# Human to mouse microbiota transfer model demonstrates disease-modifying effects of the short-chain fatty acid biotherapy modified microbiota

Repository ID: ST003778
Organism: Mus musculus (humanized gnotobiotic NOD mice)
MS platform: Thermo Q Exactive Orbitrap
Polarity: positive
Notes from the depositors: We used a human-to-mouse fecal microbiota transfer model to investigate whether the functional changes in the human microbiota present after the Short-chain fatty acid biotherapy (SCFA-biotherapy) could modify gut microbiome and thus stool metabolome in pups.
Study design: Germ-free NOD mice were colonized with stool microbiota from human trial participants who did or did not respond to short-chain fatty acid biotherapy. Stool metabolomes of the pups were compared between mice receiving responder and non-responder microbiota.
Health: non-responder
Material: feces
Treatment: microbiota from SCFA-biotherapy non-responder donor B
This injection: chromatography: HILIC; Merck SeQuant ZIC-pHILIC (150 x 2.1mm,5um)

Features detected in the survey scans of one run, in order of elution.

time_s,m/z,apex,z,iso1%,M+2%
679,432.150,1.3e6,-,-,-
680,158.093,3.2e6,-,-,-
680,358.150,1.6e6,-,-,-
680,321.145,1.6e6,-,-,-
680,284.149,1.3e6,-,-,-
680,364.160,1.2e6,-,-,-
681,198.088,2.5e6,-,-,-
681,182.093,2.1e6,-,-,-
681,343.198,2.1e6,-,-,-
681,336.192,2.1e6,-,-,-
681,104.053,2.0e6,-,-,-
681,348.128,1.4e6,-,-,-
681,205.090,1.3e6,-,-,-
681,240.109,1.2e6,-,-,-
682,264.087,2.0e6,-,-,-
682,352.160,1.5e6,-,-,-
682,396.186,1.2e6,-,-,-
683,156.073,4.9e6,-,-,-
683,271.129,4.0e6,-,-,-
683,344.093,2.0e6,-,-,-
683,281.144,1.8e6,-,-,-
683,310.091,1.5e6,-,-,-
683,294.182,1.2e6,-,-,-
684,216.098,5.0e6,-,-,-
684,243.098,2.5e6,-,-,-
684,401.192,2.0e6,-,-,-
685,356.709,2.8e6,-,-,-
686,234.098,5.6e6,-,-,-
686,246.098,5.6e6,-,-,-
686,277.118,5.0e6,-,-,-
686,380.156,4.2e6,-,-,-
686,344.169,3.1e6,-,-,-
686,277.139,3.0e6,-,-,-
686,111.055,2.6e6,-,-,-
686,415.172,1.5e6,-,-,-
686,279.127,1.4e6,-,-,-
687,266.102,3.0e6,-,-,-
687,175.116,2.7e6,-,-,-
687,314.173,2.7e6,-,-,-
687,371.160,2.3e6,-,-,-
687,273.157,2.0e6,-,-,-
687,173.067,1.5e6,-,-,-
687,252.123,1.4e6,-,-,-
687,404.158,1.3e6,-,-,-
688,410.131,3.9e6,1,35,-
688,219.087,2.9e6,-,-,-
688,249.124,2.3e6,-,-,-
688,175.080,1.3e6,-,-,-
689,434.166,4.3e6,-,-,-
689,283.128,3.6e6,-,-,-
689,186.088,3.5e6,-,-,-
689,182.103,1.4e6,-,-,-
689,224.092,6.2e6,-,-,-
689,297.106,5.2e6,-,-,-
689,294.120,4.3e6,-,-,-
689,286.142,2.8e6,-,-,-
689,263.090,1.6e6,-,-,-
689,210.113,1.5e6,-,-,-
689,272.124,1.4e6,-,-,-
689,185.043,1.3e6,-,-,-
690,138.055,3.6e6,-,-,-
690,251.140,3.0e6,-,-,-
690,178.108,2.7e6,-,-,-
690,331.235,2.5e6,-,-,-
690,317.135,1.9e6,-,-,-
690,285.157,1.6e6,-,-,-
690,433.183,1.5e6,-,-,-
691,180.077,1.8e6,-,-,-
691,241.082,1.6e6,-,-,-
691,351.131,1.2e6,-,-,-
692,391.189,3.1e6,1,34,-
692,352.187,1.4e6,-,-,-
693,240.098,3.0e6,-,-,-
693,376.160,1.3e6,-,-,-
693,431.177,1.3e6,-,-,-
693,142.087,1.2e6,-,-,-
694,320.163,4.0e6,1,21,-
694,346.181,3.3e6,-,-,-
694,315.118,3.1e6,-,-,-
694,382.162,2.2e6,-,-,-
695,188.071,5.0e6,-,-,-
695,158.045,3.7e6,-,-,-
695,313.138,3.1e6,-,-,-
695,237.087,1.3e6,-,-,-
695,231.134,1.3e6,-,-,-
696,189.096,3.2e6,-,-,-
696,176.129,2.8e6,-,-,-
696,225.087,2.6e6,-,-,-
696,223.109,1.2e6,-,-,-
697,197.054,3.4e6,-,-,-
697,293.114,3.2e6,-,-,-
697,362.144,2.4e6,-,-,-
697,259.093,1.4e6,-,-,-
697,238.144,1.2e6,-,-,-
697,245.064,1.2e6,-,-,-
698,240.123,4.3e6,-,-,-
698,329.171,1.7e6,-,-,-
698,203.140,1.5e6,-,-,-
699,211.106,3.8e6,-,-,-
699,163.116,1.9e6,-,-,-
699,189.106,1.3e6,-,-,-
699,140.082,1.3e6,-,-,-
699,239.090,1.3e6,-,-,-
700,194.118,4.6e6,1,12,-
700,197.093,4.2e6,-,-,-
700,414.203,3.1e6,-,-,-
700,127.039,2.6e6,-,-,-
700,233.113,1.9e6,-,-,-
700,456.149,1.6e6,-,-,-
700,275.074,1.4e6,-,-,-
701,413.192,1.9e6,-,-,-
701,217.069,1.9e6,-,-,-
701,434.228,1.8e6,-,-,-
701,270.109,1.2e6,-,-,-
702,148.097,5.4e6,-,-,-
702,329.085,3.1e6,-,-,-
702,207.087,2.4e6,-,-,-
702,171.066,1.6e6,-,-,-
702,465.272,1.3e6,-,-,-
702,440.176,1.2e6,-,-,-
703,184.109,4.1e6,-,-,-
703,252.108,2.9e6,-,-,-
703,200.093,2.2e6,-,-,-
703,177.088,2.0e6,-,-,-
703,153.055,1.7e6,-,-,-
703,271.093,1.5e6,-,-,-
703,191.129,1.2e6,-,-,-
705,346.163,1.3e6,-,-,-
706,247.129,5.4e6,-,-,-
706,379.198,5.1e6,1,24,-
706,214.092,1.4e6,-,-,-
706,471.192,1.3e6,-,-,-
707,206.045,3.2e6,-,-,-
707,319.150,3.0e6,-,-,-
707,331.130,1.6e6,-,-,-
708,264.109,5.9e6,-,-,-
708,127.050,4.6e6,-,-,-
708,342.211,2.0e6,-,-,-
708,227.114,2.0e6,-,-,-
708,333.166,1.4e6,-,-,-
708,342.080,1.2e6,-,-,-
709,214.108,3.3e6,-,-,-
709,310.176,1.9e6,-,-,-
709,373.160,1.5e6,-,-,-
709,418.230,1.4e6,-,-,-
709,336.128,1.3e6,-,-,-
709,279.108,3.1e6,-,-,-
709,213.088,2.1e6,-,-,-
709,147.077,1.9e6,-,-,-
709,375.140,1.4e6,-,-,-
710,202.119,2.9e6,-,-,-
711,306.119,5.7e6,1,15,-
711,266.076,3.7e6,-,-,-
711,386.156,2.7e6,-,-,-
711,351.177,2.3e6,-,-,-
711,267.098,2.2e6,-,-,-
711,314.144,1.8e6,-,-,-
712,112.051,5.2e6,-,-,-
712,205.083,4.4e6,-,-,-
713,346.112,4.6e6,-,-,-
713,301.139,2.3e6,-,-,-
713,198.124,1.8e6,-,-,-
713,263.151,1.4e6,-,-,-
713,145.048,1.4e6,-,-,-
713,220.082,1.2e6,-,-,-
714,347.126,3.0e6,-,-,-
714,272.149,2.4e6,-,-,-
714,180.066,1.5e6,-,-,-
714,245.097,1.3e6,-,-,-
714,285.158,1.3e6,-,-,-
715,228.098,4.8e6,-,-,-
715,263.111,4.0e6,-,-,-
715,264.145,1.8e6,-,-,-
715,499.204,1.6e6,-,-,-
715,188.038,1.3e6,-,-,-
716,222.055,1.4e6,-,-,-
717,319.100,4.9e6,-,-,-
717,355.149,2.9e6,-,-,-
717,389.211,1.3e6,-,-,-
718,165.055,2.2e6,-,-,-
718,502.292,1.7e6,-,-,-
718,317.161,1.6e6,-,-,-
718,295.092,1.3e6,-,-,-
718,212.129,1.2e6,-,-,-
719,427.183,3.3e6,-,-,-
719,209.140,1.6e6,-,-,-
719,201.124,1.2e6,-,-,-
720,288.204,4.1e6,-,-,-
720,183.066,2.3e6,-,-,-
720,224.056,1.2e6,-,-,-
720,234.044,1.2e6,-,-,-
720,325.139,2.7e6,-,-,-
720,144.077,2.3e6,-,-,-
720,253.082,1.9e6,-,-,-
720,262.082,1.2e6,-,-,-
721,273.107,4.9e6,-,-,-
721,313.152,1.8e6,-,-,-
723,285.054,2.0e6,-,-,-
723,168.102,1.8e6,-,-,-
724,257.187,2.8e6,-,-,-
